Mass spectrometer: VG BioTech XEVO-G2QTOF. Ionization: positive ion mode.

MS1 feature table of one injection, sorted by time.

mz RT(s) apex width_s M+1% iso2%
112.519 532 3.7e2 4 12 -
140.996 532 1.4e2 2 - -
130.011 532 1.3e2 2 - -
147.928 532 1.8e2 4 - -
186.981 532 2.5e2 2 - -
449.111 532 1.9e2 2 - -
190.956 532 1.6e2 3 - -
223.989 533 1.8e2 5 - -
171.149 533 1.3e2 1 - -
163.041 533 2.2e2 2 - -
94.044 533 1.5e2 1 - -
190.953 533 1.8e2 1 - -
151.035 533 1.8e2 1 - -
142.123 534 2.2e2 1 - -
227.204 534 1.4e2 2 - -
114.016 534 1.3e2 4 - -
255.232 534 1.4e2 2 - -
209.191 534 1.2e2 1 - -
90.508 534 4.0e2 2 - -
186.978 534 2.4e2 1 - -
449.118 534 1.3e2 2 - -
186.985 534 2.1e2 1 - -
106.086 534 1.4e2 3 - -
213.188 534 1.3e2 3 - -
141.983 535 2.1e2 4 - -
182.961 535 2.2e2 3 - -
140.994 536 1.6e2 11 - -
284.912 536 1.3e2 4 - -
277.217 537 1.9e2 5 - -
89.507 537 1.3e2 1 - -
186.980 538 2.8e2 2 - -
147.932 538 2.3e2 1 - -
91.502 538 2.0e2 1 - -
190.956 538 1.4e2 4 - -
163.037 538 4.4e2 4 - -
297.239 538 2.6e2 3 - -
131.534 538 1.9e2 2 - -
156.987 539 1.9e2 2 - -
227.200 539 1.6e2 4 - -
281.247 539 2.8e2 5 - -
223.987 539 2.6e2 2 - -
158.001 539 1.8e2 9 - -
281.255 539 1.6e2 4 - -
171.148 540 2.1e2 1 - -
142.121 540 1.9e2 4 - -
130.047 540 1.6e2 3 - -
158.963 540 2.7e2 2 - -
149.930 540 1.7e2 5 - -
94.546 540 1.2e2 2 - -
186.982 540 3.8e2 2 - -
279.233 541 3.1e2 3 - -
141.982 541 2.4e2 4 - -
335.199 541 1.4e2 3 - -
169.981 541 1.2e2 2 - -
223.982 541 1.4e2 1 - -
342.300 541 1.3e2 2 - -
163.041 541 2.4e2 2 - -
182.959 541 1.5e2 2 - -
143.958 541 1.2e2 2 - -
297.246 541 2.4e2 1 - -
153.125 541 1.3e2 1 - -
456.685 542 2.3e2 2 - -
281.241 542 1.3e2 3 - -
91.503 542 1.9e2 3 - -
158.987 542 1.3e2 2 - -
195.992 542 2.4e2 3 - -
227.202 542 1.3e2 3 - -
188.958 542 2.3e2 3 - -
153.127 542 1.2e2 2 - -
186.979 543 3.1e2 7 - -
156.991 543 2.8e2 3 - -
109.521 543 1.8e2 2 - -
241.217 543 1.3e2 1 - -
281.252 543 1.6e2 3 - -
114.015 543 2.2e2 1 - -
91.506 543 2.0e2 2 - -
313.905 543 1.5e2 1 - -
140.992 543 1.4e2 1 - -
110.019 543 3.5e2 1 - -
281.247 543 2.3e2 2 - -
223.994 543 1.2e2 2 - -
284.334 544 4.0e2 1 - -
279.227 544 3.1e2 3 - -
449.104 544 1.9e2 2 - -
158.960 544 3.0e2 3 - -
157.999 545 1.4e2 3 - -
174.955 545 1.2e2 5 - -
479.287 545 1.2e2 5 - -
85.077 545 1.7e2 5 - -
151.035 545 1.3e2 3 - -
281.246 545 1.8e2 4 - -
478.288 545 4.2e2 3 - -
90.501 547 1.9e2 4 - -
165.982 547 1.7e2 2 - -
284.918 547 1.6e2 4 - -
190.957 547 1.6e2 4 - -
171.148 547 1.4e2 2 - -
281.240 547 1.6e2 2 - -
188.957 547 1.8e2 4 - -
171.145 547 1.3e2 2 - -
223.987 548 3.8e2 3 - -
91.503 548 2.7e2 1 - -
195.995 548 1.6e2 2 - -
456.684 548 1.5e2 1 - -
190.952 548 1.4e2 1 - -
110.021 548 3.1e2 3 - -
94.045 548 2.6e2 3 - -
353.204 548 1.3e2 2 - -
279.234 548 2.5e2 4 - -
109.522 548 1.6e2 6 - -
284.326 548 3.4e2 1 - -
140.993 548 1.7e2 3 - -
182.962 548 1.6e2 7 - -
143.957 548 1.2e2 1 - -
147.928 548 1.2e2 3 - -
449.101 549 2.2e2 2 - -
156.988 549 2.0e2 5 - -
106.086 549 1.8e2 4 - -
91.499 549 1.5e2 1 - -
141.985 549 2.2e2 5 - -
142.123 549 1.6e2 2 - -
281.248 550 2.0e2 2 - -
297.241 550 2.3e2 2 - -
130.049 550 2.2e2 2 - -
355.099 550 1.8e2 2 - -
147.932 551 2.5e2 2 - -
188.953 551 1.7e2 4 - -
449.097 551 1.4e2 3 - -
279.231 551 2.8e2 8 - -
131.536 551 2.3e2 2 - -
140.996 551 1.9e2 3 - -
284.913 551 2.3e2 1 - -
227.200 551 1.4e2 2 - -
158.003 551 1.6e2 2 - -
149.025 551 1.3e2 5 - -
131.534 552 2.8e2 4 - -
190.957 552 1.6e2 6 - -
149.932 552 1.3e2 2 - -
148.059 552 2.2e2 3 - -
85.077 552 1.4e2 4 - -
163.039 552 3.4e2 10 - -
156.991 552 3.0e2 1 - -
281.257 552 1.8e2 2 - -
147.928 552 1.5e2 2 - -
153.127 552 1.2e2 3 - -
297.238 552 2.0e2 3 - -
142.989 552 1.3e2 6 - -
227.201 553 1.4e2 3 - -
115.963 553 1.2e2 1 - -
223.989 553 3.1e2 1 - -
112.518 553 2.8e2 4 - -
353.267 553 1.8e2 2 - -
190.960 553 1.7e2 1 - -
284.332 553 1.6e2 2 - -
284.910 554 1.8e2 1 - -
113.017 554 3.1e2 8 - -
195.997 554 1.4e2 3 - -
279.238 554 2.0e2 1 - -
141.982 555 2.0e2 2 - -
178.991 555 1.5e2 5 - -
449.109 555 1.3e2 1 - -
141.986 555 1.7e2 1 - -
149.930 556 2.0e2 4 - -
284.326 556 1.8e2 3 - -
182.986 556 1.3e2 4 - -
110.020 556 3.0e2 2 - -
94.044 556 2.6e2 2 - -
227.202 556 1.5e2 2 - -
148.064 557 1.4e2 3 - -
158.002 558 1.7e2 7 - -
142.121 558 1.6e2 3 - -
148.061 558 1.6e2 2 - -
182.959 558 1.3e2 3 - -
139.985 558 3.0e2 2 - -
85.078 558 1.6e2 5 - -
520.333 558 3.5e2 3 - -
195.993 558 2.9e2 1 - -
141.983 558 2.6e2 2 - -
281.247 558 2.3e2 3 - -
165.985 558 1.9e2 2 - -
284.908 558 1.3e2 5 - -
275.205 559 1.5e2 1 - -
190.961 559 2.3e2 1 - -
158.961 559 2.2e2 8 - -
94.046 559 2.5e2 1 - -
91.505 559 2.4e2 8 - -
255.234 559 1.7e2 7 - -
223.993 559 2.6e2 2 - -
279.228 559 2.3e2 1 - -
521.351 560 1.6e2 1 - -
178.990 560 1.3e2 2 - -
326.380 560 2.3e2 3 - -
110.022 560 1.6e2 5 - -
148.061 560 1.8e2 2 - -
149.933 560 1.5e2 1 - -
165.988 560 1.3e2 2 - -
279.232 561 2.3e2 1 - -
130.052 561 2.0e2 1 - -
327.382 561 1.3e2 2 - -
140.996 561 2.7e2 8 - -
151.035 561 1.5e2 1 - -
326.374 561 2.4e2 4 - -
147.931 561 1.7e2 5 - -
293.210 561 1.2e2 3 - -
153.126 561 1.5e2 4 - -
85.074 561 1.2e2 2 - -
255.236 562 2.1e2 2 - -
182.960 562 1.8e2 3 - -
195.993 562 1.6e2 1 - -
255.229 562 2.1e2 2 - -
141.986 562 1.5e2 5 - -
113.016 562 3.4e2 3 - -
171.149 562 1.8e2 10 - -
284.907 563 2.1e2 2 - -
130.050 563 2.1e2 2 - -
102.127 563 1.8e2 2 - -
326.385 563 1.6e2 3 - -
195.995 564 2.0e2 1 - -
149.931 564 2.0e2 1 - -
106.086 564 1.8e2 2 - -
281.251 564 1.8e2 1 - -
112.519 564 3.4e2 12 - -
223.991 564 2.5e2 7 - -
131.534 564 2.4e2 3 - -
297.238 564 1.3e2 1 - -
353.085 564 1.3e2 1 - -
255.231 565 2.6e2 1 - -
163.034 565 1.9e2 2 - -
165.981 565 1.2e2 3 - -
130.053 565 1.7e2 2 - -
648.210 565 1.6e2 1 - -
355.096 565 1.9e2 1 - -
281.239 565 1.7e2 4 - -
90.508 565 4.2e2 3 - -
158.967 566 1.5e2 3 - -
109.521 566 1.3e2 5 - -
114.016 566 1.5e2 4 - -
185.990 566 1.3e2 3 - -
182.960 566 1.5e2 3 - -
101.070 566 1.4e2 5 - -
281.251 568 2.2e2 4 - -
94.045 568 2.0e2 5 - -
142.125 568 1.2e2 4 - -
156.992 568 2.9e2 2 - -
195.997 568 1.4e2 2 - -
190.957 569 1.8e2 6 - -
91.506 569 1.9e2 1 - -
195.992 569 1.6e2 2 - -
188.955 569 1.6e2 2 - -
255.228 569 2.1e2 3 - -
158.961 570 2.3e2 4 - -
297.239 570 1.5e2 4 - -
143.959 570 1.3e2 3 - -
284.913 570 2.0e2 2 - -
148.060 570 1.8e2 6 - -
449.100 570 1.9e2 2 - -
85.076 570 1.5e2 2 - -
163.040 570 2.7e2 1 - -
153.127 570 1.3e2 3 - -
284.907 571 1.6e2 1 - -
326.376 571 1.5e2 1 - -
151.035 571 1.5e2 6 - -
158.003 571 1.6e2 2 - -
114.017 571 1.4e2 1 - -
110.020 572 3.6e2 1 - -
91.503 572 3.0e2 1 - -
255.232 572 2.2e2 2 - -
160.982 572 1.2e2 2 - -
223.989 572 2.7e2 5 - -
140.995 572 2.0e2 2 - -
279.233 572 2.4e2 9 - -
213.184 572 2.0e2 4 - -
156.991 572 1.9e2 6 - -
188.955 572 1.6e2 2 - -
241.214 572 1.3e2 1 - -
142.122 573 1.7e2 3 - -
195.993 573 1.2e2 4 - -
109.521 573 1.9e2 1 - -
281.249 574 3.0e2 2 - -
182.958 574 1.5e2 1 - -
149.932 574 1.9e2 3 - -
148.062 575 1.7e2 3 - -
153.126 575 1.4e2 6 - -
153.135 575 1.2e2 1 - -
190.958 575 2.4e2 2 - -
156.989 575 2.0e2 3 - -
158.000 575 1.5e2 5 - -
158.984 575 1.4e2 2 - -
143.960 575 1.2e2 2 - -
158.960 576 2.3e2 7 - -
171.146 576 1.6e2 5 - -
163.039 576 3.3e2 11 - -
147.930 576 1.8e2 13 - -
110.018 576 3.0e2 5 - -
149.929 576 1.8e2 8 - -
286.908 576 1.4e2 4 - -
255.230 577 2.6e2 5 - -
355.416 577 1.5e2 3 - -
295.225 577 1.4e2 2 - -
165.980 577 1.4e2 3 - -
283.269 578 1.4e2 2 - -
91.504 578 3.9e2 2 - -
195.995 578 1.9e2 1 - -
188.956 578 1.8e2 5 - -
140.990 578 1.7e2 3 - -
188.978 578 1.2e2 4 - -
130.050 579 2.4e2 7 - -
156.995 579 1.5e2 1 - -
186.980 579 4.4e2 5 - -
151.036 579 2.2e2 3 - -
449.113 579 1.9e2 2 - -
99.513 579 1.2e2 4 - -
101.071 579 1.2e2 7 - -
94.044 579 2.3e2 2 - -
182.961 579 2.0e2 2 - -
190.957 579 1.8e2 2 - -
142.991 579 1.5e2 2 - -
165.982 579 1.3e2 4 - -
355.100 579 1.2e2 2 - -
186.983 580 4.1e2 5 - -
112.516 580 3.2e2 5 - -
182.987 580 1.3e2 6 - -
141.984 580 3.1e2 2 - -
147.928 580 1.4e2 2 - -
160.983 580 1.2e2 3 - -
163.042 580 2.5e2 1 - -
449.097 581 2.2e2 2 - -
148.061 581 1.4e2 2 - -
113.020 581 1.9e2 1 - -
130.053 581 1.5e2 2 - -
281.247 581 2.3e2 1 - -
279.228 581 1.9e2 3 - -
156.986 581 1.6e2 2 - -
91.506 582 1.8e2 2 - -
110.020 582 3.4e2 2 - -
256.918 582 1.5e2 1 - -
140.992 582 1.9e2 1 - -
99.511 582 1.4e2 3 - -
94.046 582 1.8e2 2 - -
158.963 582 1.4e2 2 - -
354.406 582 3.5e2 3 - -
142.988 582 1.5e2 2 - -
141.980 583 1.7e2 2 - -
106.084 583 1.2e2 3 - -
186.981 584 3.9e2 2 - -
142.122 584 1.6e2 4 - -
449.114 584 1.5e2 7 - -
149.928 584 1.4e2 2 - -
132.531 584 1.3e2 2 - -
94.044 584 1.9e2 1 - -
251.141 584 1.2e2 1 - -
154.966 584 1.2e2 2 - -
297.241 585 1.6e2 3 - -
182.966 585 1.3e2 4 - -
182.961 585 1.8e2 3 - -
281.242 585 1.9e2 4 - -
165.982 585 1.6e2 3 - -
109.524 585 1.3e2 2 - -
89.508 585 1.4e2 6 - -
158.959 586 1.9e2 2 - -
140.998 586 1.9e2 3 - -
283.268 587 1.7e2 3 - -
279.221 587 1.3e2 4 - -
91.500 587 1.9e2 4 - -
106.086 587 1.7e2 2 - -
91.504 587 3.7e2 5 - -
284.913 587 2.0e2 2 - -
132.531 587 1.6e2 3 - -
190.955 587 1.4e2 3 - -
94.046 589 2.4e2 4 - -
148.057 589 1.8e2 3 - -
167.994 589 1.2e2 2 - -
131.533 589 3.7e2 2 - -
182.985 589 1.8e2 3 - -
109.520 589 1.7e2 5 - -
354.415 589 1.4e2 4 - -
163.036 589 2.7e2 2 - -
113.020 589 2.1e2 3 - -
399.258 589 1.5e2 3 - -
190.958 589 1.5e2 5 - -
112.520 589 4.0e2 3 - -
497.335 589 3.2e2 3 - -
91.506 589 2.1e2 4 - -
140.997 590 2.3e2 5 - -
158.960 590 1.9e2 6 - -
449.108 590 1.7e2 3 - -
101.071 590 1.6e2 4 - -
195.991 590 1.6e2 4 - -
281.254 590 2.1e2 2 - -
147.933 591 2.8e2 2 - -
148.060 591 2.1e2 2 - -
284.905 591 1.9e2 2 - -
182.959 591 1.2e2 5 - -
255.231 591 4.1e2 6 - -
163.039 591 2.7e2 3 - -
156.991 591 2.5e2 9 - -
178.991 591 1.2e2 2 - -
188.958 591 2.1e2 3 - -
171.146 592 1.2e2 2 - -
190.953 592 1.7e2 2 - -
